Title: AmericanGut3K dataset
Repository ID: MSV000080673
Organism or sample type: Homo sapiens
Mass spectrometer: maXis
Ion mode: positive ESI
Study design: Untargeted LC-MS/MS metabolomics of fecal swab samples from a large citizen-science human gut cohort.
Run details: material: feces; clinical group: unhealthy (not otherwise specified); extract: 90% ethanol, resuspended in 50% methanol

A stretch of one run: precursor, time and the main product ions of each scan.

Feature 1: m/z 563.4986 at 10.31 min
* 98.983[6]
* 112.120[5]
* 131.090[7]
* 245.232[7]
* 263.238[6]
* 281.252[5]
* 282.275[12]
* 284.291[4]
* 288.983[5]
* 396.029[5]
* 425.113[5]
* 515.317[13]
* 533.003[6]
* 533.322[7]
* 560.381[23]
* 560.825[6]
* 561.327[100]

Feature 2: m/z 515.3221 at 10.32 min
* 98.982[100]
* 172.120[47]
* 199.071[45]
* 247.158[27]
* 256.253[26]
* 267.178[61]
* 283.257[34]
* 298.801[32]
* 380.964[26]
* 421.788[48]
* 456.199[26]
* 468.433[29]
* 469.310[87]
* 473.277[44]
* 479.330[26]
* 511.881[29]
* 512.346[40]
* 513.131[27]
* 513.336[37]
* 513.372[34]
* 513.421[31]

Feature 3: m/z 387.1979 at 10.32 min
* 120.067[9]
* 212.925[6]
* 266.172[7]
* 283.135[5]
* 321.340[7]
* 324.338[5]
* 339.333[7]
* 341.194[20]
* 385.192[7]
* 385.252[18]
* 385.285[17]
* 385.327[5]
* 387.197[100]

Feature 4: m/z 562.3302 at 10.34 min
* 125.133[11]
* 140.077[7]
* 168.080[8]
* 281.301[9]
* 310.308[16]
* 311.020[12]
* 317.211[11]
* 327.302[7]
* 394.979[7]
* 515.323[39]
* 515.545[10]
* 516.318[14]
* 517.324[10]
* 533.303[6]
* 543.385[8]
* 559.292[8]
* 559.382[100]
* 559.530[22]
* 559.866[9]
* 560.389[83]
* 560.532[9]
* 562.335[57]

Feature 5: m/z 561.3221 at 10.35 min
* 101.904[5]
* 124.089[4]
* 165.095[5]
* 203.182[5]
* 283.291[5]
* 507.344[5]
* 515.282[5]
* 515.322[11]
* 516.328[14]
* 559.317[5]
* 559.382[92]
* 559.521[18]
* 561.326[100]

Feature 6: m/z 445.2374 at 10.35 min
* 137.094[6]
* 274.149[5]
* 299.182[4]
* 334.955[5]
* 341.187[5]
* 359.198[7]
* 399.244[6]
* 400.258[4]
* 425.292[6]
* 442.355[4]
* 443.243[4]
* 443.299[20]
* 445.238[100]

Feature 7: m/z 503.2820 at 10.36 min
* 165.089[4]
* 291.232[4]
* 416.244[3]
* 427.252[6]
* 437.191[3]
* 437.215[5]
* 442.150[4]
* 457.277[15]
* 500.369[4]
* 501.185[3]
* 501.333[6]
* 501.502[4]
* 503.284[100]

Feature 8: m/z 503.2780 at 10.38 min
* 235.205[6]
* 239.110[4]
* 283.158[4]
* 296.211[7]
* 334.979[3]
* 339.155[3]
* 370.236[6]
* 388.196[4]
* 399.239[8]
* 454.940[5]
* 457.277[13]
* 474.273[9]
* 475.277[5]
* 500.349[8]
* 501.349[5]
* 501.396[6]
* 503.283[100]

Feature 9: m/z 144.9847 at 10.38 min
* 103.958[5]
* 121.945[5]
* 121.967[100]
* 123.967[5]
* 131.961[41]
* 144.983[27]

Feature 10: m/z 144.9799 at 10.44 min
* 121.966[100]
* 123.969[6]
* 131.964[43]
* 144.981[24]

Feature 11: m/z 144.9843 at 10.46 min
* 121.967[100]
* 131.963[36]
* 144.984[23]

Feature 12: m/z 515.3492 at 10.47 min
* 121.097[5]
* 188.104[5]
* 336.177[5]
* 403.231[5]
* 447.230[4]
* 471.259[4]
* 474.232[3]
* 512.472[5]
* 513.210[7]
* 513.339[10]
* 515.354[100]

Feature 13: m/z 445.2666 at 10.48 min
* 209.941[16]
* 341.199[35]
* 398.340[12]
* 399.232[55]
* 400.219[11]
* 443.293[45]
* 443.328[100]
* 443.448[15]

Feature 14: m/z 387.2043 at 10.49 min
* 89.059[7]
* 117.953[5]
* 167.103[4]
* 168.072[4]
* 177.108[5]
* 245.001[5]
* 283.155[8]
* 341.190[18]
* 383.040[9]
* 385.258[21]
* 385.327[5]
* 387.202[100]

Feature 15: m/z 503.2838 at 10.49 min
* 168.061[12]
* 235.059[4]
* 256.171[6]
* 332.209[5]
* 375.368[4]
* 457.282[4]
* 497.090[5]
* 500.294[8]
* 501.294[5]
* 501.322[10]
* 503.284[100]

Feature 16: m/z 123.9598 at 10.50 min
* 107.048[100]

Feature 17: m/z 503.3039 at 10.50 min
* 133.088[33]
* 150.137[32]
* 176.040[26]
* 190.906[34]
* 297.264[47]
* 299.148[27]
* 342.201[36]
* 389.811[23]
* 399.236[22]
* 400.241[36]
* 457.048[71]
* 457.275[100]
* 458.290[37]
* 475.301[33]
* 500.366[40]
* 501.295[74]
* 501.360[63]
* 501.464[30]
